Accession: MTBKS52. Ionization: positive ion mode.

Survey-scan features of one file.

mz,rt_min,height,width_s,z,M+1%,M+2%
140.994,0.04,8.1e0,3,-,-,-
156.966,0.07,1.1e1,6,-,-,-
193.926,0.08,9.1e0,2,-,-,-
282.928,0.08,4.1e0,3,-,-,-
317.881,0.08,2.0e0,4,-,-,-
141.026,0.08,2.0e0,3,-,-,-
149.964,0.09,1.2e1,6,-,-,-
110.022,0.09,5.1e0,4,-,-,-
408.796,0.10,3.0e0,5,-,-,-
158.008,0.11,2.0e1,3,-,-,-
210.919,0.11,1.1e1,4,-,-,-
142.970,0.14,2.0e1,5,-,-,-
139.026,0.14,1.8e1,6,-,-,-
324.877,0.14,2.0e0,5,-,-,-
114.985,0.16,6.3e0,4,-,-,-
102.095,0.17,8.0e0,3,-,-,-
480.672,0.17,2.0e0,4,-,-,-
101.058,0.18,7.1e0,5,-,-,-
172.957,0.19,3.0e0,4,-,-,-
156.968,0.19,1.5e1,4,-,-,-
195.946,0.19,3.0e0,5,-,-,-
142.623,0.20,2.0e0,5,-,-,-
112.985,0.21,4.1e0,3,-,-,-
130.973,0.23,6.7e1,5,-,-,-
139.959,0.23,1.7e1,6,-,-,-
100.509,0.23,6.1e0,8,-,-,-
195.946,0.23,3.0e0,5,-,-,-
117.930,0.24,1.0e1,5,-,-,-
112.016,0.25,6.1e0,3,-,-,-
115.958,0.25,3.0e0,5,-,-,-
113.968,0.26,2.5e1,8,-,-,-
102.089,0.26,6.8e0,4,-,-,-
128.029,0.26,3.0e0,2,-,-,-
135.950,0.27,2.0e1,5,-,-,-
290.909,0.27,3.0e0,4,-,-,-
186.963,0.29,5.5e1,7,-,-,-
129.040,0.29,1.3e1,4,-,-,-
118.947,0.30,1.7e1,7,-,-,-
156.976,0.32,9.9e0,6,-,-,-
151.948,0.37,6.1e0,3,-,-,-
111.027,0.38,2.0e1,3,-,-,-
187.995,0.38,4.1e0,4,-,-,-
128.955,0.39,2.3e1,4,-,-,-
184.982,0.41,1.9e1,6,-,-,-
101.048,0.41,1.2e1,6,-,-,-
156.960,0.41,1.1e1,3,-,-,-
119.053,0.41,8.9e0,6,-,-,-
106.990,0.41,5.1e0,9,-,-,-
152.980,0.42,4.1e0,5,-,-,-
154.967,0.43,1.5e1,7,-,-,-
139.022,0.44,1.7e1,5,-,-,-
208.649,0.45,2.0e0,5,-,-,-
114.972,0.47,9.1e0,3,-,-,-
258.874,0.48,5.9e0,4,-,-,-
130.970,0.49,6.5e1,11,-,-,-
137.057,0.50,5.1e0,2,-,-,-
105.966,0.50,2.0e0,10,-,-,-
101.045,0.51,1.3e1,4,-,-,-
129.039,0.53,1.7e1,2,-,-,-
142.958,0.53,1.4e1,3,-,-,-
209.940,0.53,4.1e0,5,-,-,-
159.961,0.54,1.2e1,5,-,-,-
119.060,0.54,8.1e0,6,-,-,-
153.956,0.54,7.1e0,3,-,-,-
234.938,0.56,1.1e1,3,-,-,-
139.025,0.57,2.0e1,6,-,-,-
413.242,0.57,2.0e0,5,-,-,-
143.971,0.57,2.7e1,7,-,-,-
149.955,0.57,2.3e1,6,-,-,-
184.976,0.57,1.6e1,4,-,-,-
163.944,0.57,5.7e0,5,-,-,-
135.943,0.61,1.4e1,6,-,-,-
114.966,0.61,5.5e0,5,-,-,-
147.949,0.61,5.1e0,4,-,-,-
107.948,0.62,1.2e1,3,-,-,-
137.075,0.63,4.1e0,3,-,-,-
558.020,0.63,2.0e0,4,-,-,-
303.893,0.63,7.6e0,6,-,-,-
258.888,0.65,7.1e0,4,-,-,-
105.007,0.69,5.0e1,4,-,-,-
100.029,0.69,3.6e1,4,-,-,-
714.778,0.69,1.4e1,4,-,-,-
153.037,0.70,7.6e1,4,-,-,-
226.984,0.70,5.3e1,3,-,-,-
110.265,0.70,2.0e1,2,-,-,-
761.821,0.70,1.2e1,4,-,-,-
241.998,0.72,6.0e1,3,-,-,-
184.965,0.72,5.5e1,2,-,-,-
149.955,0.72,4.3e1,3,-,-,-
296.937,0.72,3.7e1,3,-,-,-
528.871,0.73,3.7e1,3,-,-,-
224.903,0.73,1.3e1,4,-,-,-
988.556,0.77,7.5e1,3,-,-,-
312.810,0.83,4.9e1,2,-,-,-
320.961,0.85,2.9e1,3,-,-,-
118.088,0.87,7.0e1,2,-,-,-
212.847,0.87,5.6e1,4,-,-,-
277.033,0.89,3.1e1,4,-,-,-
129.055,0.92,7.0e1,3,-,-,-
133.062,0.95,5.8e1,7,-,-,-
